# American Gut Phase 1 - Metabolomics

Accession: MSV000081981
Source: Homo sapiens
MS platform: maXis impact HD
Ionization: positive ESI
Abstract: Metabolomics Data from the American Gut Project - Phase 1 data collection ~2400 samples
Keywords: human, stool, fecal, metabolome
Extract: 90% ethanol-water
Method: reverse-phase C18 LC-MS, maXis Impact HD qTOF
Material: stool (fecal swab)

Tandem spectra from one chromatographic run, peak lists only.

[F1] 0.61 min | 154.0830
154.084 = 62
136.016 = 100
130.983 = 22
110.032 = 44
97.108 = 40

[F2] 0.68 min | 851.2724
851.267 = 100
719.139 = 9
689.248 = 12
689.208 = 23
672.134 = 9
671.199 = 16
622.028 = 16
551.586 = 8
529.192 = 10
527.148 = 12
365.107 = 11
363.053 = 11
347.094 = 36
325.124 = 9
233.119 = 9
185.044 = 9
163.062 = 9
161.797 = 12

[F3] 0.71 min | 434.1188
434.117 = 100
367.864 = 7
354.099 = 11
353.095 = 33
345.087 = 10
344.085 = 61
290.028 = 7
272.066 = 26
263.062 = 38
232.130 = 9
200.049 = 11
191.038 = 34
182.037 = 12
174.952 = 7
158.063 = 7
152.026 = 8
145.035 = 10
131.020 = 9

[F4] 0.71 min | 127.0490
127.050 = 100
120.984 = 5
110.024 = 6
109.885 = 5
86.951 = 4
84.960 = 64
84.043 = 6
83.033 = 6
81.043 = 5

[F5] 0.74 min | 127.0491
127.050 = 100
120.981 = 5
110.021 = 15
109.042 = 13
102.974 = 10
84.960 = 37
78.997 = 4

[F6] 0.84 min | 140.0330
140.034 = 100
100.959 = 10
85.029 = 8
80.945 = 11

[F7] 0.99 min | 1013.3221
1013.315 = 100
851.254 = 11
834.258 = 6
833.252 = 13
811.163 = 6
762.111 = 6
712.607 = 8
698.382 = 7
689.209 = 7
645.160 = 7
527.176 = 9
509.151 = 9
509.100 = 6
433.366 = 8
347.098 = 25
325.121 = 6
289.092 = 6
117.988 = 6

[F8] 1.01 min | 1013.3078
1013.320 = 100
834.281 = 13
801.606 = 9
706.167 = 8
679.072 = 8
672.207 = 12
671.193 = 21
664.623 = 12
622.021 = 9
528.189 = 11
527.156 = 8
509.151 = 26
489.174 = 9
357.005 = 8
348.096 = 14
347.094 = 36
344.079 = 10
132.991 = 9

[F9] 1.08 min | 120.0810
120.080 = 100
78.983 = 4

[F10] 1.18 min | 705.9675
646.015 = 6
645.012 = 20
644.011 = 100
622.010 = 7
603.994 = 6
603.918 = 6
603.029 = 7
602.016 = 11
582.022 = 7
551.964 = 9
518.019 = 6
456.002 = 8
393.935 = 7
346.922 = 7
336.064 = 6
298.044 = 6
196.036 = 7
102.056 = 7

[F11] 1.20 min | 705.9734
705.969 = 49
685.968 = 8
646.047 = 9
646.009 = 8
645.026 = 11
644.013 = 100
643.931 = 11
635.982 = 8
623.916 = 10
605.542 = 8
602.015 = 28
484.085 = 9
445.062 = 8
424.248 = 8
354.883 = 10
304.035 = 11
277.921 = 10
165.933 = 10

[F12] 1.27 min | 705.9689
705.974 = 25
646.016 = 10
645.009 = 8
644.013 = 100
602.016 = 19
518.008 = 13
493.155 = 7
455.986 = 7
445.931 = 9
429.905 = 7
415.977 = 9
415.029 = 6
410.114 = 8
386.993 = 6
381.180 = 7
251.147 = 6
174.045 = 9
84.911 = 11

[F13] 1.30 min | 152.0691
152.071 = 100
148.026 = 7
146.031 = 7
134.941 = 5
125.003 = 6
110.060 = 11
106.990 = 8
89.060 = 10

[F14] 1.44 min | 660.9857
659.076 = 100
657.959 = 46
630.785 = 54
623.822 = 95
611.634 = 70
594.884 = 43
581.483 = 95
573.103 = 43
515.843 = 49
501.991 = 62
487.218 = 73
459.230 = 70
449.883 = 65
387.221 = 54
383.754 = 92
369.820 = 65
314.877 = 43
267.942 = 46

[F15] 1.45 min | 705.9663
705.976 = 43
645.001 = 9
644.007 = 100
642.034 = 12
622.026 = 8
602.022 = 25
493.079 = 7
492.685 = 10
455.929 = 12
434.940 = 10
399.462 = 10
390.908 = 8
351.929 = 10
287.953 = 6
267.945 = 8
251.027 = 6
229.915 = 9
84.958 = 6

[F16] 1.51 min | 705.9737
705.982 = 51
703.975 = 7
645.020 = 39
644.011 = 100
602.022 = 15
601.974 = 7
562.003 = 8
513.740 = 8
507.972 = 10
484.040 = 9
479.983 = 8
367.688 = 5
366.837 = 6
321.089 = 8
272.943 = 7
269.932 = 5
224.922 = 8
223.072 = 16

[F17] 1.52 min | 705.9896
705.982 = 66
685.967 = 8
657.919 = 7
657.165 = 7
645.013 = 15
644.006 = 100
643.929 = 12
602.013 = 19
582.468 = 7
564.086 = 7
506.230 = 7
436.055 = 8
371.973 = 6
336.956 = 7
248.918 = 7
227.981 = 7
86.095 = 13
84.912 = 7

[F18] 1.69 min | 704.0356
685.977 = 6
644.010 = 100
622.048 = 7
619.956 = 7
603.086 = 11
602.029 = 19
582.019 = 10
497.936 = 6
456.966 = 6
455.992 = 7
441.004 = 8
417.511 = 6
405.910 = 7
376.968 = 7
355.947 = 6
266.926 = 7
212.006 = 7
74.921 = 14

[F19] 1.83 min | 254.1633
254.162 = 100
239.927 = 6
238.951 = 7
235.952 = 8
234.954 = 4
210.122 = 6
196.114 = 15
195.113 = 46
194.127 = 5
193.973 = 5
167.109 = 5
105.981 = 12
89.060 = 8
85.097 = 5

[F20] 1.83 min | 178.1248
178.122 = 100
158.988 = 5
146.964 = 7
128.957 = 8
125.002 = 6
119.052 = 18
92.061 = 9

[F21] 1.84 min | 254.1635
254.161 = 100
237.968 = 3
237.129 = 5
236.980 = 3
234.945 = 8
234.905 = 4
234.104 = 3
231.907 = 4
213.921 = 4
196.119 = 6
195.111 = 23
184.929 = 3
170.967 = 3
167.116 = 7

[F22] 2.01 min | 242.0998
242.103 = 100
240.029 = 12
227.957 = 11
227.102 = 7
217.983 = 7
207.103 = 8
201.169 = 10
177.980 = 6
169.034 = 11
119.047 = 6
113.060 = 12
84.082 = 11

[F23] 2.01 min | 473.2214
471.307 = 8
465.263 = 6
433.959 = 6
418.127 = 6
402.265 = 8
391.926 = 7
341.064 = 7
318.992 = 7
289.005 = 7
282.989 = 8
248.130 = 21
247.130 = 100
227.107 = 6
217.937 = 6
201.121 = 31
161.135 = 6
133.103 = 6
130.086 = 6

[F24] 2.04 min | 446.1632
446.163 = 100
428.170 = 4
407.156 = 4
360.127 = 7
359.128 = 4
349.095 = 4
347.092 = 12
343.102 = 4
296.086 = 4
285.992 = 4
277.110 = 4
264.121 = 5
249.085 = 5
248.090 = 9
227.025 = 5
225.022 = 4
194.078 = 5
123.115 = 4

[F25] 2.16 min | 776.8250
615.233 = 7
606.310 = 11
605.315 = 24
517.267 = 9
516.271 = 10
498.258 = 9
381.184 = 8
381.086 = 7
372.190 = 8
300.119 = 9
293.112 = 14
292.105 = 50
281.138 = 7
275.095 = 13
274.092 = 100
229.117 = 15
201.122 = 10
197.044 = 16

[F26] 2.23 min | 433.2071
426.227 = 7
385.267 = 8
369.145 = 8
346.680 = 6
329.075 = 6
322.785 = 8
258.008 = 6
206.099 = 21
205.097 = 100
204.089 = 7
189.077 = 18
188.071 = 77
173.055 = 7
159.095 = 5
154.082 = 6
146.059 = 50
144.083 = 12
120.014 = 7

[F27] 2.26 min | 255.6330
240.154 = 11
239.149 = 100
177.114 = 5
151.097 = 5
133.086 = 17
89.060 = 25

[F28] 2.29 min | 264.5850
256.127 = 100
254.160 = 51
252.157 = 90
239.154 = 56
234.127 = 49
223.020 = 97
206.084 = 53
197.125 = 76
194.119 = 58
190.109 = 58
164.107 = 68
163.128 = 64
150.063 = 49
131.975 = 54
128.041 = 53
127.037 = 53
125.048 = 54
110.071 = 71

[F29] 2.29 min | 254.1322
254.135 = 7
239.150 = 100
239.081 = 5
235.120 = 14
207.123 = 40
205.050 = 5
197.125 = 7
195.118 = 6
169.025 = 6
151.095 = 7
147.064 = 6
133.086 = 45
131.069 = 12
121.084 = 15
110.076 = 5
103.037 = 34
89.061 = 42
87.043 = 7

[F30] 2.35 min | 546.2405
546.240 = 100
528.232 = 12
528.168 = 3
429.154 = 4
411.149 = 4
346.187 = 5
345.184 = 6
344.182 = 69
326.172 = 4
300.115 = 8
274.093 = 4
247.131 = 6
229.119 = 4
227.100 = 22
199.107 = 18
183.112 = 3
181.094 = 3
175.070 = 5

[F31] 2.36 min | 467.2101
467.210 = 100
465.273 = 2
465.149 = 2
411.981 = 1
402.974 = 1
386.060 = 1
362.151 = 1
357.132 = 1
318.094 = 1
310.268 = 1
306.166 = 2
305.157 = 14
290.106 = 1
271.078 = 1
213.091 = 1
195.028 = 1
175.950 = 1
105.904 = 2

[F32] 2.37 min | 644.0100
644.017 = 100
642.441 = 11
642.264 = 18
642.016 = 9
632.787 = 9
602.020 = 22
590.945 = 10
583.299 = 9
495.980 = 10
486.183 = 9
449.061 = 10
396.176 = 14
361.187 = 12
357.108 = 9
253.122 = 9
229.122 = 11
199.047 = 9
168.068 = 9

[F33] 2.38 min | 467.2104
467.211 = 100
465.223 = 1
465.137 = 7
347.932 = 1
344.687 = 1
339.929 = 1
323.902 = 1
306.163 = 3
306.085 = 1
305.155 = 17
289.138 = 1
249.038 = 1
239.087 = 1
231.174 = 1
213.063 = 1
154.051 = 2
139.074 = 1
112.108 = 1

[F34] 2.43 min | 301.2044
284.179 = 15
283.174 = 100
177.112 = 13
133.086 = 32
89.060 = 29

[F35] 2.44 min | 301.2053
284.180 = 14
283.175 = 100
177.112 = 14
133.085 = 31
89.059 = 31

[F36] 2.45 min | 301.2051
284.178 = 13
283.175 = 100
239.149 = 5
177.111 = 13
133.085 = 22
89.060 = 24

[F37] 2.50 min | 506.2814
506.278 = 22
349.186 = 13
328.204 = 19
327.203 = 100
177.111 = 11
133.085 = 15
89.058 = 12

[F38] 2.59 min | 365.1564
365.156 = 100
363.164 = 89
305.154 = 18

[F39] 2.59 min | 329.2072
327.201 = 86
283.176 = 7
239.149 = 7
221.138 = 7
178.115 = 4
177.112 = 42
134.091 = 8
133.086 = 98
90.063 = 7
89.060 = 100
87.044 = 4

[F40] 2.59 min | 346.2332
344.228 = 5
329.206 = 5
328.205 = 29
327.202 = 100
283.175 = 4
221.140 = 5
177.112 = 17
133.086 = 44
89.060 = 34

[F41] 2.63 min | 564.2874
564.287 = 54
393.209 = 44
372.232 = 22
371.228 = 100
323.198 = 5
218.120 = 8
217.119 = 5
196.131 = 5
177.112 = 16
133.085 = 25
89.060 = 25

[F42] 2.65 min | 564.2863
564.288 = 75
561.732 = 4
561.230 = 5
434.049 = 4
395.678 = 4
393.210 = 52
385.206 = 14
372.227 = 12
371.229 = 100
360.004 = 5
323.201 = 10
177.114 = 15
133.085 = 29
128.124 = 5
103.040 = 7
89.058 = 19
87.046 = 9
85.028 = 4

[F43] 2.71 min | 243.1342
243.135 = 100
225.126 = 3
197.126 = 61
141.064 = 11
133.106 = 6
132.101 = 82
132.074 = 3
131.995 = 7
130.074 = 5
124.007 = 4
115.982 = 4
102.091 = 6
86.095 = 83
84.044 = 51

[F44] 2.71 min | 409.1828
409.183 = 100
407.237 = 7
390.239 = 1
389.229 = 5
387.421 = 1
371.221 = 6
367.120 = 2
362.990 = 1
353.212 = 1
349.187 = 1
324.199 = 2
323.196 = 11
277.094 = 1
245.191 = 1
230.138 = 3
212.127 = 6
140.111 = 1
138.067 = 1

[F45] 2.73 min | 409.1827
409.184 = 100
407.189 = 96
407.147 = 4
349.185 = 9
323.199 = 5

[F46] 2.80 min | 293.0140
293.015 = 100
291.135 = 8
275.253 = 5
249.028 = 5
245.132 = 8
245.094 = 4
245.029 = 4
225.975 = 5
220.036 = 7
193.137 = 6
163.040 = 5
159.094 = 6
150.099 = 7
145.040 = 7
144.961 = 5
132.006 = 8
120.009 = 4
119.049 = 5

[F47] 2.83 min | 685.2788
416.256 = 24
415.254 = 100
271.032 = 8
221.139 = 5
156.011 = 6
133.085 = 16
89.059 = 19

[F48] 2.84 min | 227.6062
225.058 = 6
208.059 = 8
207.055 = 42
205.092 = 100
196.088 = 6
190.225 = 8
189.043 = 28
187.032 = 6
183.081 = 31
181.040 = 14
177.045 = 5
174.073 = 13
165.034 = 8
163.027 = 29
161.067 = 56
145.017 = 20
139.052 = 22
138.068 = 5

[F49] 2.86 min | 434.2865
432.281 = 33
417.262 = 5
416.259 = 21
415.254 = 100
221.139 = 8
177.112 = 22
133.086 = 32
89.060 = 35

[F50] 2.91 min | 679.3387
638.058 = 7
504.313 = 28
503.912 = 7
503.305 = 100
485.164 = 8
439.086 = 7
415.256 = 6
265.171 = 10
257.971 = 7
255.025 = 6
221.142 = 7
212.940 = 7
177.110 = 26
133.083 = 23
131.069 = 7
103.033 = 6
89.061 = 33
87.047 = 7

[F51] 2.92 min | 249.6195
240.110 = 7
233.069 = 31
228.109 = 5
227.104 = 100
207.054 = 40
206.096 = 8
205.093 = 66
196.086 = 14
189.045 = 25
183.078 = 36
174.074 = 25
163.027 = 22
161.065 = 51
152.059 = 5
145.018 = 41
139.050 = 11
126.044 = 7
89.059 = 12

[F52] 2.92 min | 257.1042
257.106 = 81
249.046 = 11
238.172 = 10
235.090 = 15
233.144 = 10
232.983 = 12
226.089 = 18
217.957 = 13
205.018 = 9
204.073 = 33
188.008 = 9
182.061 = 100
160.047 = 46
159.945 = 9
147.037 = 57
138.033 = 35
133.084 = 14
89.059 = 27

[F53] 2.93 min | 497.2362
497.236 = 66
495.240 = 100
437.238 = 9

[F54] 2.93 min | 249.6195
233.073 = 43
229.102 = 7
227.108 = 100
207.056 = 50
205.093 = 53
196.085 = 13
189.044 = 43
187.034 = 5
183.078 = 46
182.090 = 7
181.039 = 14
163.029 = 19
161.066 = 43
145.018 = 24
139.051 = 11
126.047 = 6
106.014 = 5
89.059 = 10

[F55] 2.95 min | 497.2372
497.241 = 14
495.241 = 100
437.236 = 11

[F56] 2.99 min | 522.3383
522.338 = 5
520.333 = 96
505.311 = 5
504.309 = 24
503.306 = 100
265.165 = 5
221.138 = 8
177.112 = 19
133.086 = 38
89.060 = 34

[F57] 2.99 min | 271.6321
251.078 = 43
250.120 = 11
249.118 = 100
240.114 = 8
233.070 = 35
227.104 = 51
218.100 = 12
207.054 = 43
205.093 = 19
196.087 = 10
189.047 = 31
183.079 = 20
181.039 = 9
174.075 = 16
163.029 = 22
161.065 = 26
145.017 = 28
139.052 = 10

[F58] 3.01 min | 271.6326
252.090 = 6
251.079 = 34
249.117 = 100
240.115 = 10
233.069 = 53
227.104 = 47
218.099 = 14
207.053 = 52
205.093 = 13
196.086 = 13
189.043 = 24
183.079 = 16
181.037 = 15
174.073 = 15
163.028 = 19
161.064 = 19
145.018 = 17
139.055 = 6

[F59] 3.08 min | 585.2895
585.289 = 100
583.295 = 34
525.288 = 8

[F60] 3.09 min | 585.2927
585.292 = 28
583.293 = 100
525.289 = 13
